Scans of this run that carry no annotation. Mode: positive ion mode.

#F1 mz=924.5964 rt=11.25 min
(111.0431 | 22)  (213.0701 | 18)  (532.3039 | 93)  (533.3076 | 47)  (906.5895 | 21)  (921.8893 | 27)  (922.0099 | 124)  (923.0051 | 51)  (923.0847 | 18)  (924.5975 | 999)

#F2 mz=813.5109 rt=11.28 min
(173.1389 | 35)  (180.1027 | 49)  (181.1058 | 38)  (184.0716 | 985)  (185.0788 | 88)  (205.1251 | 30)  (207.0986 | 36)  (223.0498 | 29)  (303.1708 | 54)  (304.1803 | 36)  (410.3247 | 33)  (462.1929 | 56)  (501.3246 | 31)  (519.2936 | 189)  (535.2914 | 110)  (536.2974 | 30)  (811.5929 | 36)  (813.5100 | 999)

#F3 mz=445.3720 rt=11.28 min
(137.0975 | 83)  (149.0933 | 111)  (164.0815 | 130)  (165.0903 | 999)  (166.0948 | 72)  (177.0922 | 134)  (189.1225 | 41)  (191.1051 | 121)  (203.1056 | 98)  (203.1480 | 43)  (204.1095 | 44)  (205.1211 | 170)  (206.1292 | 45)  (217.1161 | 40)  (219.1379 | 110)  (231.1364 | 79)  (428.3635 | 181)  (429.3698 | 57)

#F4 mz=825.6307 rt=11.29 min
(145.0983 | 29)  (180.0942 | 25)  (241.1986 | 36)  (247.1653 | 32)  (287.2006 | 36)  (289.2097 | 72)  (339.2744 | 41)  (357.2775 | 98)  (358.2763 | 50)  (379.2988 | 42)  (395.2923 | 32)  (397.3084 | 999)  (398.3134 | 271)  (399.3198 | 62)  (423.3069 | 184)  (425.3245 | 26)  (437.1885 | 30)  (754.5809 | 34)

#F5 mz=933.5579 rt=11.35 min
(135.1200 | 47)  (179.1446 | 51)  (297.1450 | 62)  (305.9774 | 49)  (313.2752 | 85)  (351.2453 | 92)  (352.2564 | 44)  (468.3503 | 49)  (589.4886 | 55)  (599.4796 | 45)  (607.2885 | 106)  (629.2800 | 50)  (655.3352 | 90)  (656.3239 | 52)  (664.9494 | 43)  (681.3528 | 79)  (682.3464 | 73)  (933.5516 | 999)

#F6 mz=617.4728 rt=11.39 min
(287.9472 | 47)  (289.9456 | 57)  (291.9402 | 61)  (331.9567 | 88)  (333.9497 | 49)  (335.2245 | 183)  (337.2328 | 131)  (351.9674 | 49)  (393.9727 | 91)  (395.9625 | 50)  (415.9764 | 135)  (455.9885 | 82)  (475.9915 | 189)  (477.9847 | 183)  (540.0040 | 522)  (558.0149 | 196)  (615.4561 | 377)  (617.4756 | 999)

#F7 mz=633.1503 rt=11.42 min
(223.0661 | 53)  (224.0692 | 28)  (225.0641 | 69)  (226.0429 | 42)  (277.1790 | 23)  (285.0103 | 47)  (286.0126 | 30)  (299.0620 | 43)  (300.0655 | 25)  (301.0558 | 57)  (355.0771 | 43)  (356.0703 | 68)  (357.0695 | 124)  (358.0644 | 49)  (359.0669 | 24)  (361.0313 | 48)  (431.0861 | 24)  (633.1490 | 999)

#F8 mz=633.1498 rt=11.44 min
(223.0675 | 51)  (224.0652 | 29)  (225.0422 | 37)  (226.0449 | 20)  (227.0386 | 27)  (285.0093 | 30)  (286.0130 | 25)  (287.0078 | 43)  (299.0606 | 36)  (300.0639 | 31)  (301.0580 | 46)  (305.0183 | 23)  (355.0773 | 23)  (356.0706 | 39)  (357.0681 | 100)  (358.0655 | 32)  (361.0331 | 21)  (633.1490 | 999)

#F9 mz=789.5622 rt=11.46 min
(184.0716 | 157)  (185.0780 | 26)  (186.0714 | 7)  (219.1710 | 8)  (323.1517 | 6)  (337.2760 | 7)  (357.2755 | 9)  (358.2863 | 9)  (359.2778 | 8)  (360.2880 | 6)  (397.2731 | 45)  (398.2692 | 11)  (415.2806 | 50)  (416.2720 | 7)  (433.2882 | 5)  (611.4569 | 6)  (787.5205 | 8)  (789.5632 | 999)

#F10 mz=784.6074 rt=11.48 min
(107.0863 | 25)  (147.1178 | 24)  (149.1309 | 24)  (175.1487 | 27)  (184.0725 | 847)  (221.1542 | 24)  (237.1065 | 23)  (247.1672 | 32)  (263.1953 | 29)  (275.2023 | 24)  (337.1604 | 27)  (339.2671 | 50)  (355.2601 | 23)  (357.2783 | 999)  (358.2841 | 284)  (359.2825 | 55)  (375.2901 | 65)  (731.5585 | 30)

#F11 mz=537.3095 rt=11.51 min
(124.0867 | 34)  (242.8430 | 34)  (256.2656 | 142)  (282.2814 | 89)  (284.2917 | 59)  (297.3416 | 40)  (299.0638 | 32)  (311.2940 | 81)  (339.2542 | 41)  (339.2794 | 36)  (496.2645 | 34)  (535.2836 | 34)  (537.3056 | 999)

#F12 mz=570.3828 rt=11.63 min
(182.0481 | 999)  (183.0524 | 99)  (184.0406 | 46)  (194.0464 | 230)  (196.0618 | 275)  (250.1125 | 326)  (251.1156 | 69)  (283.2649 | 50)  (284.2939 | 56)  (285.3068 | 53)  (311.2988 | 130)  (502.3240 | 130)  (503.3202 | 72)  (514.3193 | 190)  (515.3296 | 121)  (568.5442 | 59)  (568.5737 | 65)  (570.3768 | 220)

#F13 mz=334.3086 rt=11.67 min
(95.0506 | 86)  (98.0580 | 102)  (108.0777 | 70)  (140.1057 | 90)  (240.2664 | 56)  (270.8846 | 54)  (283.1767 | 60)  (332.2931 | 60)  (334.3082 | 999)

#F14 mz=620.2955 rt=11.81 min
(289.9430 | 64)  (331.9529 | 98)  (351.9613 | 67)  (393.9698 | 204)  (413.9764 | 134)  (415.9705 | 120)  (455.9876 | 180)  (457.9819 | 52)  (461.2306 | 64)  (475.9941 | 194)  (477.9894 | 359)  (533.2567 | 51)  (540.0055 | 999)  (541.0075 | 90)  (558.0159 | 344)  (561.2851 | 710)  (562.2877 | 274)  (593.2786 | 100)

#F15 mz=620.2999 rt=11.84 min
(289.9420 | 61)  (331.9539 | 101)  (351.9591 | 60)  (393.9711 | 187)  (413.9760 | 127)  (415.9723 | 147)  (455.9881 | 214)  (459.2162 | 56)  (460.2243 | 62)  (461.2338 | 71)  (475.9930 | 237)  (477.9895 | 366)  (540.0060 | 999)  (541.0082 | 96)  (558.0164 | 340)  (561.2856 | 829)  (562.2880 | 279)  (593.2780 | 113)

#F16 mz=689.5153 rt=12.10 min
(169.0231 | 49)  (205.1260 | 59)  (283.1684 | 48)  (300.2717 | 54)  (313.2267 | 54)  (333.2401 | 55)  (439.3920 | 51)  (575.5121 | 71)  (576.5064 | 98)  (577.5184 | 114)  (686.4355 | 77)  (687.4539 | 90)  (689.5148 | 999)

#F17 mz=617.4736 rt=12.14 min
(269.9336 | 66)  (286.9330 | 60)  (289.9455 | 92)  (331.9423 | 64)  (335.2181 | 379)  (337.2335 | 99)  (339.2503 | 409)  (340.2595 | 77)  (393.9713 | 158)  (415.9708 | 159)  (455.9966 | 76)  (457.9769 | 79)  (475.9906 | 194)  (477.9924 | 328)  (540.0100 | 725)  (558.0190 | 373)  (561.2948 | 59)  (617.4735 | 999)

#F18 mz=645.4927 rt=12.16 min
(167.0940 | 54)  (207.1386 | 65)  (389.2279 | 49)  (519.4125 | 49)  (645.4905 | 999)

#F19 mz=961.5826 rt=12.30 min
(336.2560 | 11)  (337.2625 | 7)  (405.1350 | 8)  (522.3085 | 7)  (681.3418 | 46)  (682.3485 | 20)  (683.2378 | 8)  (683.3564 | 52)  (684.3546 | 28)  (685.3598 | 7)  (736.5422 | 13)  (737.5256 | 7)  (799.5349 | 15)  (801.5456 | 8)  (961.5830 | 999)

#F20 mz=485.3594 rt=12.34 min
(95.0876 | 46)  (209.0735 | 53)  (228.2341 | 96)  (229.2368 | 49)  (255.2313 | 78)  (283.2599 | 191)  (311.1922 | 41)  (483.3774 | 67)  (485.3582 | 999)

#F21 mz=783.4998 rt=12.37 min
(125.0002 | 59)  (184.0422 | 90)  (184.0732 | 999)  (185.0758 | 68)  (195.0985 | 46)  (210.2236 | 117)  (243.2101 | 49)  (286.0768 | 78)  (335.2518 | 62)  (452.2433 | 48)  (453.2476 | 51)  (505.2769 | 172)  (506.2805 | 70)  (508.3035 | 53)  (519.2890 | 134)  (599.5049 | 51)  (619.4820 | 63)  (783.4988 | 620)

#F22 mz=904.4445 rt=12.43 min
(278.2183 | 38)  (736.3513 | 38)  (736.4434 | 61)  (736.5309 | 999)  (737.5356 | 367)  (738.5472 | 104)

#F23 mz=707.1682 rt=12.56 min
(134.9816 | 102)  (184.0747 | 83)  (185.0768 | 56)  (223.0635 | 63)  (224.0638 | 59)  (286.0090 | 57)  (287.0070 | 85)  (299.0617 | 132)  (300.0594 | 60)  (301.0547 | 69)  (337.2721 | 57)  (355.0622 | 69)  (356.0643 | 119)  (495.2664 | 112)  (552.3419 | 62)  (595.4703 | 129)  (596.4811 | 66)  (707.1680 | 999)

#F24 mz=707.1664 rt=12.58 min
(223.0632 | 53)  (225.0430 | 25)  (285.0089 | 31)  (286.0123 | 22)  (299.0597 | 37)  (300.0653 | 33)  (301.0602 | 29)  (302.0631 | 26)  (355.0712 | 62)  (356.0711 | 62)  (357.0682 | 100)  (358.0675 | 32)  (359.0264 | 24)  (360.0260 | 22)  (361.0241 | 51)  (373.0958 | 22)  (551.3276 | 23)  (707.1695 | 999)

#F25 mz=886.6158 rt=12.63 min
(283.9886 | 49)  (318.1670 | 51)  (318.2059 | 51)  (323.2684 | 56)  (324.2831 | 57)  (339.2567 | 49)  (341.2776 | 107)  (342.2847 | 48)  (357.2757 | 158)  (358.2813 | 82)  (492.3122 | 55)  (494.3254 | 999)  (495.3269 | 404)  (496.3401 | 73)  (771.5107 | 47)  (850.5945 | 87)  (884.6075 | 814)  (886.6262 | 204)

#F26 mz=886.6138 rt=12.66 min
(150.1400 | 48)  (241.1595 | 42)  (312.1432 | 45)  (323.2718 | 141)  (324.2747 | 54)  (341.2809 | 103)  (357.2784 | 335)  (358.2848 | 125)  (436.6660 | 43)  (492.3080 | 46)  (494.3278 | 999)  (495.3249 | 500)  (496.3344 | 56)  (505.3862 | 42)  (850.5997 | 44)  (884.5979 | 345)  (886.6069 | 116)

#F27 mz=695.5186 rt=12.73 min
(121.0985 | 36)  (124.1176 | 21)  (199.1326 | 21)  (211.1042 | 21)  (281.1827 | 27)  (693.4272 | 30)  (693.4944 | 24)  (695.5239 | 999)

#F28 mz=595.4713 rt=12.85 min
(134.1000 | 38)  (135.1175 | 54)  (149.1357 | 26)  (159.1157 | 30)  (261.2200 | 29)  (282.2828 | 32)  (299.2952 | 30)  (309.3291 | 126)  (310.3101 | 999)  (311.3103 | 308)  (312.3151 | 47)  (327.3331 | 145)  (328.3418 | 58)  (338.3425 | 35)  (379.2072 | 29)  (539.4526 | 33)  (595.4725 | 69)

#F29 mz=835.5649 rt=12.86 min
(81.0725 | 123)  (121.0998 | 126)  (147.1153 | 61)  (184.0770 | 91)  (187.1536 | 69)  (244.2101 | 72)  (261.2186 | 313)  (262.2264 | 98)  (333.2388 | 65)  (335.2568 | 999)  (336.2616 | 260)  (337.2676 | 109)  (351.2754 | 59)  (473.3214 | 59)  (595.4725 | 135)  (613.4764 | 116)  (614.4829 | 58)  (663.4667 | 66)

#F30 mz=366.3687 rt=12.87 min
(99.0478 | 45)  (109.0986 | 48)  (117.1145 | 40)  (229.0704 | 42)  (284.2953 | 999)  (285.3007 | 124)  (366.3717 | 173)

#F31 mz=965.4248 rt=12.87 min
(299.1443 | 28)  (519.3004 | 130)  (521.2981 | 28)  (797.4336 | 100)  (797.5159 | 999)  (798.4301 | 29)  (798.5156 | 538)  (799.5302 | 113)

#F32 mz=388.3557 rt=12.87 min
(95.0833 | 92)  (105.0714 | 50)  (107.0707 | 352)  (108.0746 | 64)  (122.0955 | 999)  (123.1014 | 120)  (388.3594 | 908)

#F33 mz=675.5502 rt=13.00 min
(109.0965 | 55)  (121.0994 | 88)  (147.1137 | 72)  (184.0735 | 108)  (195.1358 | 56)  (203.1752 | 55)  (211.1431 | 76)  (215.1781 | 74)  (221.1509 | 79)  (229.1591 | 72)  (247.1633 | 53)  (261.1884 | 188)  (265.2509 | 144)  (275.1935 | 82)  (339.2713 | 93)  (357.2340 | 89)  (357.2781 | 999)  (358.2847 | 210)

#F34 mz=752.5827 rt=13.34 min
(147.1153 | 61)  (181.1233 | 39)  (193.1179 | 40)  (201.1636 | 46)  (215.1751 | 47)  (221.1525 | 45)  (261.1823 | 43)  (261.2215 | 47)  (275.2033 | 49)  (311.2616 | 66)  (335.2588 | 65)  (339.2681 | 70)  (355.2557 | 48)  (357.2785 | 999)  (358.2849 | 264)  (359.2951 | 161)  (360.2968 | 47)  (749.5251 | 61)

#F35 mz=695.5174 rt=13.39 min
(251.1335 | 35)  (255.1225 | 31)  (321.2407 | 328)  (322.2418 | 102)  (415.2402 | 37)  (416.3154 | 35)  (693.5016 | 28)  (695.5239 | 999)

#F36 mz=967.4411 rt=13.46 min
(519.2913 | 63)  (521.3064 | 87)  (799.5313 | 999)  (800.4553 | 42)  (800.5319 | 459)  (801.5340 | 118)

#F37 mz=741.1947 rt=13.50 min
(149.0429 | 96)  (167.0563 | 314)  (225.0431 | 274)  (239.0945 | 428)  (240.0937 | 97)  (281.0475 | 102)  (299.0614 | 999)  (300.0630 | 209)  (301.0606 | 101)  (341.0175 | 84)  (344.9787 | 167)  (355.0695 | 145)  (356.0698 | 97)  (359.0307 | 384)  (360.0265 | 146)  (415.0362 | 270)  (416.0393 | 95)  (429.0854 | 78)

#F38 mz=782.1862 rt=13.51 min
(137.0586 | 51)  (167.0571 | 51)  (184.0735 | 101)  (223.0650 | 54)  (224.0680 | 61)  (299.0660 | 77)  (300.0553 | 58)  (355.0683 | 117)  (356.0686 | 76)  (357.0679 | 141)  (358.0616 | 99)  (359.0587 | 75)  (361.0243 | 115)  (371.0976 | 59)  (372.1015 | 46)  (375.0855 | 46)  (431.0883 | 54)  (782.1869 | 999)

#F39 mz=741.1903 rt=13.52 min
(149.0454 | 89)  (167.0557 | 479)  (225.0422 | 239)  (239.0954 | 383)  (281.0529 | 135)  (282.0501 | 63)  (285.0110 | 111)  (299.0627 | 999)  (300.0633 | 221)  (301.0620 | 136)  (341.0214 | 87)  (344.9767 | 212)  (355.0705 | 109)  (359.0288 | 519)  (360.0302 | 145)  (361.0262 | 66)  (415.0373 | 181)  (429.0844 | 68)

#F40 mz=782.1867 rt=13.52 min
(167.0554 | 38)  (223.0637 | 81)  (225.0475 | 34)  (299.0638 | 81)  (300.0576 | 69)  (301.0629 | 83)  (302.0540 | 31)  (355.0705 | 104)  (356.0679 | 88)  (357.0664 | 127)  (358.0695 | 63)  (359.0623 | 53)  (360.0251 | 57)  (361.0270 | 84)  (362.0290 | 37)  (372.1061 | 47)  (373.0962 | 46)  (782.1888 | 999)

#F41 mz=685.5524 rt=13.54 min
(151.0773 | 123)  (153.0571 | 84)  (169.0270 | 161)  (188.0324 | 82)  (223.0938 | 112)  (313.2711 | 108)  (320.2612 | 104)  (327.2317 | 79)  (423.1321 | 88)  (514.2543 | 160)  (519.2690 | 107)  (570.2949 | 131)  (571.3109 | 112)  (571.4646 | 101)  (573.4857 | 299)  (575.5039 | 180)  (683.5581 | 91)  (685.5548 | 999)

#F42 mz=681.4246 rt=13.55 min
(425.1518 | 169)  (439.2050 | 174)  (457.1810 | 212)  (481.2140 | 632)  (482.2228 | 174)  (495.2645 | 188)  (513.2402 | 999)  (514.2403 | 265)  (535.2986 | 132)  (537.2811 | 461)  (538.2831 | 189)  (569.3012 | 828)  (570.3098 | 303)  (591.3618 | 322)  (592.3630 | 138)  (593.3383 | 171)  (625.3690 | 278)  (626.3671 | 133)

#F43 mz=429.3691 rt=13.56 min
(137.0974 | 68)  (145.1017 | 49)  (149.0967 | 183)  (163.1135 | 97)  (165.0916 | 999)  (175.1124 | 87)  (177.0908 | 243)  (187.1103 | 62)  (189.1244 | 67)  (191.1086 | 201)  (192.1113 | 51)  (201.1298 | 56)  (205.1239 | 207)  (206.1213 | 65)  (219.1343 | 54)  (247.1692 | 47)  (303.2249 | 49)  (429.3724 | 184)

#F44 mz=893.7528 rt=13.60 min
(149.0955 | 32)  (163.1115 | 78)  (164.1161 | 35)  (165.0884 | 323)  (166.0914 | 28)  (191.1097 | 30)  (201.1221 | 32)  (205.1235 | 81)  (215.1432 | 38)  (219.1382 | 76)  (233.1501 | 43)  (247.1677 | 37)  (289.2153 | 37)  (373.3164 | 31)  (429.3145 | 57)  (429.3722 | 999)  (430.3760 | 320)  (431.3789 | 45)

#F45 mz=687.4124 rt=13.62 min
(135.1167 | 14)  (165.0871 | 14)  (169.0263 | 18)  (184.0700 | 16)  (185.1340 | 14)  (243.8076 | 14)  (313.2765 | 15)  (381.2818 | 14)  (573.4794 | 24)  (574.4811 | 16)  (575.5035 | 60)  (576.5096 | 40)  (669.4064 | 18)  (684.4934 | 16)  (685.2558 | 16)  (685.4330 | 381)  (685.5562 | 62)  (687.4132 | 999)

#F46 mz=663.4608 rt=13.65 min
(237.1111 | 39)  (383.1448 | 157)  (384.1432 | 41)  (421.2707 | 42)  (439.2014 | 519)  (440.2043 | 161)  (495.2655 | 999)  (496.2667 | 286)  (497.2389 | 53)  (535.2969 | 85)  (551.3229 | 480)  (552.3234 | 182)  (553.3353 | 39)  (576.4575 | 72)  (591.3522 | 75)  (607.3893 | 267)  (608.3884 | 107)  (647.4277 | 87)

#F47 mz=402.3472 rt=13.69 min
(81.0660 | 34)  (108.0516 | 39)  (121.0637 | 40)  (133.9678 | 40)  (136.0506 | 242)  (136.0829 | 36)  (137.0590 | 999)  (138.0668 | 419)  (149.0595 | 73)  (149.0967 | 53)  (150.0675 | 110)  (159.0915 | 34)  (163.0753 | 141)  (177.0906 | 830)  (178.0927 | 164)  (191.1062 | 121)  (192.1134 | 40)  (402.3485 | 204)

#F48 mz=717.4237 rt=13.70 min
(402.2921 | 169)  (403.2868 | 72)  (416.3112 | 97)  (439.2119 | 60)  (481.2516 | 112)  (497.2758 | 231)  (498.2836 | 164)  (605.3723 | 65)  (669.3993 | 845)  (670.3459 | 67)  (670.4043 | 554)  (671.4187 | 153)  (687.4215 | 94)  (688.4254 | 67)  (702.3997 | 999)  (703.4041 | 526)  (704.4219 | 73)  (717.4214 | 148)

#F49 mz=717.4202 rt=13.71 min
(402.2906 | 138)  (416.3121 | 60)  (497.2793 | 241)  (498.2833 | 109)  (514.2487 | 65)  (613.3433 | 67)  (655.3925 | 68)  (669.3233 | 50)  (669.4030 | 999)  (670.3097 | 59)  (670.4099 | 549)  (671.4147 | 171)  (687.4137 | 170)  (688.4260 | 51)  (702.4019 | 927)  (703.4059 | 473)  (704.4075 | 100)  (717.4214 | 102)

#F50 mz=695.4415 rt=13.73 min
(403.2023 | 88)  (423.1732 | 196)  (453.1820 | 112)  (479.2337 | 604)  (480.2393 | 115)  (509.2491 | 114)  (527.2585 | 253)  (528.2624 | 139)  (535.2953 | 999)  (536.2964 | 325)  (565.3086 | 90)  (583.3209 | 252)  (584.3193 | 90)  (591.3583 | 573)  (592.3619 | 223)  (639.3868 | 107)  (647.4216 | 492)  (648.4218 | 183)

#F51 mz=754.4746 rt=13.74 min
(363.1640 | 107)  (418.2278 | 158)  (495.2809 | 79)  (527.2537 | 488)  (528.2633 | 125)  (535.2936 | 175)  (545.2628 | 83)  (583.3178 | 904)  (584.3204 | 187)  (591.3559 | 157)  (592.3701 | 79)  (639.3808 | 999)  (640.3807 | 271)  (647.4171 | 213)  (648.4213 | 115)  (695.3657 | 87)  (695.4380 | 425)  (696.4416 | 216)

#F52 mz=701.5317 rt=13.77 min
(125.0205 | 37)  (323.2552 | 60)  (401.2653 | 999)  (402.2695 | 209)  (403.2716 | 29)  (599.4997 | 31)  (701.5309 | 708)

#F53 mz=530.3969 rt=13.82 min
(123.0361 | 54)  (135.1223 | 53)  (149.0884 | 67)  (164.0817 | 662)  (165.0898 | 999)  (166.0952 | 102)  (176.9426 | 51)  (205.1221 | 122)  (226.2516 | 61)  (256.2676 | 162)  (257.2656 | 49)  (265.1050 | 517)  (266.1025 | 78)  (363.1545 | 58)  (430.3843 | 763)  (431.3864 | 249)  (455.2219 | 51)  (510.4746 | 74)

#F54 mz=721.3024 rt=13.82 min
(165.0921 | 108)  (439.1989 | 120)  (495.2689 | 438)  (496.2668 | 102)  (498.2850 | 88)  (551.3215 | 370)  (552.3397 | 183)  (553.3843 | 999)  (554.3891 | 398)  (555.4099 | 115)  (607.3865 | 231)  (608.3902 | 142)  (663.4515 | 197)  (664.4752 | 85)  (670.4052 | 245)  (671.3944 | 88)  (688.4404 | 87)  (703.3998 | 148)

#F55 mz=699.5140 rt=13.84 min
(79.0553 | 38)  (123.0825 | 48)  (159.1176 | 33)  (184.0749 | 51)  (195.1397 | 37)  (321.2387 | 396)  (322.2399 | 136)  (401.2664 | 999)  (402.2711 | 306)  (403.2681 | 63)  (414.2939 | 37)  (513.2474 | 40)  (536.2912 | 42)  (585.4429 | 36)  (592.3692 | 51)  (597.4907 | 60)  (621.4833 | 55)  (699.5178 | 706)

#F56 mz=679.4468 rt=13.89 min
(437.1893 | 175)  (438.1912 | 45)  (439.2045 | 79)  (493.2501 | 605)  (494.2555 | 160)  (495.2610 | 224)  (496.2686 | 56)  (511.2609 | 88)  (549.3110 | 999)  (550.3143 | 301)  (551.3278 | 166)  (567.3250 | 64)  (605.3756 | 751)  (606.3790 | 287)  (607.3839 | 70)  (661.4388 | 462)  (662.4449 | 237)  (679.4550 | 84)

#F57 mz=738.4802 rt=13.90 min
(221.1156 | 80)  (439.1952 | 160)  (495.2617 | 329)  (511.2588 | 696)  (512.2631 | 264)  (529.2701 | 82)  (551.3310 | 105)  (567.3250 | 999)  (568.3214 | 248)  (569.3086 | 177)  (607.3817 | 158)  (623.3850 | 749)  (624.3884 | 402)  (625.3654 | 87)  (629.4736 | 119)  (679.4465 | 377)  (680.4565 | 139)  (681.4608 | 84)

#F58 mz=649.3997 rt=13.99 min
(251.0497 | 99)  (307.1133 | 175)  (331.1080 | 440)  (332.1184 | 100)  (363.1740 | 471)  (387.1742 | 701)  (388.1731 | 103)  (443.2350 | 111)  (481.2111 | 205)  (482.2155 | 125)  (495.2633 | 95)  (537.2756 | 999)  (538.2817 | 213)  (539.2791 | 111)  (593.3417 | 520)  (594.3387 | 290)  (647.4243 | 197)  (649.4032 | 214)

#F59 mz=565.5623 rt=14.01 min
(107.0854 | 46)  (123.1159 | 43)  (188.1596 | 56)  (247.2104 | 53)  (281.2930 | 142)  (282.2792 | 999)  (283.2836 | 222)  (299.3037 | 149)  (309.3214 | 126)  (310.3134 | 959)  (311.3114 | 146)  (312.3318 | 57)  (327.3340 | 172)  (492.5180 | 42)  (565.5645 | 45)

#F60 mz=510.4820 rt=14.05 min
(96.0824 | 47)  (165.0520 | 44)  (191.0661 | 38)  (196.2084 | 77)  (208.1636 | 35)  (208.2056 | 999)  (209.2073 | 127)  (224.2379 | 137)  (226.2176 | 101)  (236.2358 | 727)  (237.2353 | 53)  (254.2528 | 49)  (256.2624 | 51)  (264.2299 | 46)  (264.2673 | 353)  (265.2746 | 110)  (283.2635 | 92)  (323.1467 | 37)

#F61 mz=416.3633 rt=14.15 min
(122.0715 | 42)  (123.0792 | 47)  (135.0812 | 23)  (138.0658 | 28)  (150.0661 | 192)  (151.0748 | 999)  (152.0778 | 102)  (164.0866 | 23)  (177.0900 | 62)  (191.1060 | 253)  (192.1094 | 31)  (205.1221 | 34)  (416.3650 | 136)

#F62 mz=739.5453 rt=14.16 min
(197.0818 | 57)  (381.3379 | 50)  (439.1935 | 55)  (461.2888 | 335)  (462.2922 | 63)  (495.2705 | 60)  (511.2664 | 68)  (567.3192 | 140)  (568.3229 | 101)  (591.3554 | 53)  (592.3746 | 67)  (623.3661 | 60)  (637.5092 | 94)  (647.4132 | 171)  (648.4285 | 64)  (679.4626 | 54)  (737.5018 | 89)  (739.5471 | 999)

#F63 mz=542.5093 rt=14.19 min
(100.0749 | 52)  (123.1172 | 53)  (170.1583 | 47)  (240.2676 | 255)  (252.2681 | 999)  (253.2736 | 166)  (256.2632 | 72)  (270.2792 | 787)  (271.2809 | 199)  (272.2591 | 172)  (283.2625 | 49)  (284.2929 | 100)  (311.2972 | 69)  (506.4975 | 92)  (507.4970 | 81)  (524.5026 | 624)  (525.5080 | 332)  (540.5378 | 101)

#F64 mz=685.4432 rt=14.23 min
(107.0865 | 52)  (135.1138 | 50)  (179.0951 | 43)  (195.0970 | 60)  (221.1108 | 41)  (277.0202 | 44)  (376.1859 | 42)  (573.4876 | 41)  (575.5074 | 86)  (669.5027 | 68)  (683.5219 | 54)  (685.4368 | 999)

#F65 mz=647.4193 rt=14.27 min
(147.0464 | 33)  (147.1135 | 44)  (329.1359 | 38)  (387.1746 | 50)  (403.2139 | 41)  (423.1693 | 82)  (424.1646 | 38)  (479.2295 | 407)  (480.2366 | 171)  (481.2400 | 49)  (535.2969 | 999)  (536.2933 | 174)  (537.2783 | 98)  (591.3625 | 745)  (592.3607 | 256)  (593.3417 | 54)  (645.5574 | 62)  (647.4258 | 759)

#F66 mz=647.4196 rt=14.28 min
(137.0524 | 27)  (367.1073 | 51)  (385.1893 | 25)  (403.2061 | 62)  (423.1703 | 158)  (424.1741 | 28)  (479.2346 | 630)  (480.2346 | 192)  (535.1628 | 25)  (535.2964 | 999)  (536.2983 | 404)  (537.3008 | 52)  (538.2859 | 26)  (591.2864 | 49)  (591.3583 | 890)  (592.3649 | 289)  (593.3563 | 76)  (647.4221 | 867)

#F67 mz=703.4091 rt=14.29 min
(293.0912 | 36)  (481.2416 | 40)  (483.2180 | 171)  (484.2282 | 48)  (549.3295 | 30)  (631.3161 | 38)  (645.3647 | 154)  (646.3660 | 77)  (647.3503 | 31)  (660.3212 | 29)  (671.3836 | 999)  (672.3858 | 399)  (673.3850 | 77)  (685.3990 | 149)  (686.3972 | 62)  (701.3511 | 31)  (701.4324 | 196)  (703.4050 | 231)

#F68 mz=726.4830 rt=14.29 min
(479.2366 | 94)  (495.2652 | 147)  (496.2645 | 165)  (535.3011 | 174)  (536.2996 | 84)  (551.3290 | 103)  (552.3278 | 162)  (591.3571 | 412)  (592.3546 | 152)  (607.3701 | 94)  (608.3945 | 110)  (647.4209 | 999)  (648.4242 | 608)  (649.4417 | 135)  (663.4520 | 86)  (683.4149 | 88)  (685.4338 | 544)  (686.4376 | 322)

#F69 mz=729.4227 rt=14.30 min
(123.0859 | 22)  (123.1179 | 22)  (195.1370 | 31)  (479.2401 | 26)  (535.2944 | 41)  (536.3050 | 62)  (591.3565 | 107)  (592.3677 | 74)  (647.4266 | 260)  (648.4195 | 205)  (649.4291 | 57)  (683.3349 | 28)  (683.4185 | 120)  (684.4210 | 31)  (685.4333 | 267)  (686.4436 | 156)  (687.4399 | 40)  (729.4240 | 999)

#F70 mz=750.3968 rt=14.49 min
(97.0987 | 36)  (179.1479 | 42)  (239.1260 | 37)  (288.1513 | 37)  (321.2188 | 37)  (693.3384 | 51)  (709.3151 | 153)  (709.3805 | 999)  (710.3848 | 473)  (711.3811 | 548)  (712.3790 | 186)

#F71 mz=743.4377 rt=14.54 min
(137.1084 | 49)  (166.0971 | 54)  (187.1536 | 48)  (237.1096 | 60)  (323.1392 | 55)  (335.2085 | 65)  (527.2513 | 46)  (607.3866 | 46)  (647.4212 | 63)  (683.4150 | 61)  (702.4084 | 122)  (703.4082 | 54)  (741.4698 | 146)  (743.4440 | 999)

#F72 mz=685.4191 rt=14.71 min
(109.1005 | 479)  (181.0850 | 265)  (193.0827 | 351)  (253.1423 | 403)  (261.2231 | 307)  (295.1097 | 286)  (323.2474 | 344)  (404.2976 | 486)  (409.2261 | 265)  (571.4644 | 293)  (573.4826 | 468)  (574.4781 | 417)  (575.4899 | 365)  (682.5445 | 999)  (683.4183 | 289)  (683.5369 | 444)

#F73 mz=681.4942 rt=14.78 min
(189.0170 | 37)  (321.2422 | 54)  (401.2659 | 999)  (402.2650 | 311)  (403.2675 | 104)  (439.1897 | 66)  (495.2603 | 75)  (496.2632 | 65)  (549.3038 | 37)  (551.3320 | 76)  (552.3325 | 57)  (552.6827 | 37)  (579.4680 | 44)  (607.3855 | 60)  (661.4360 | 37)

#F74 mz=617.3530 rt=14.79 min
(137.0570 | 264)  (205.1224 | 210)  (219.1736 | 999)  (259.1693 | 252)  (393.9636 | 370)  (457.9728 | 185)  (477.9953 | 298)  (540.0187 | 781)  (615.5190 | 243)  (615.5620 | 183)

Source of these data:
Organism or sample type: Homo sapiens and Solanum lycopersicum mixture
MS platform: maXis
Preparation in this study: Extraction in 70/30 MeOH/water, Oasis HLB SPE, resuspension with amitriptyline internal standard. UHPLC on Kinetex C18 or C18 polar columns, Maxis II qTOF, positive mode, triplicate injections.
Serum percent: 40
Material: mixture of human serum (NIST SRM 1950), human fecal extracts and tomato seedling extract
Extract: 70/30 methanol/water, SPE Oasis HLB
Title: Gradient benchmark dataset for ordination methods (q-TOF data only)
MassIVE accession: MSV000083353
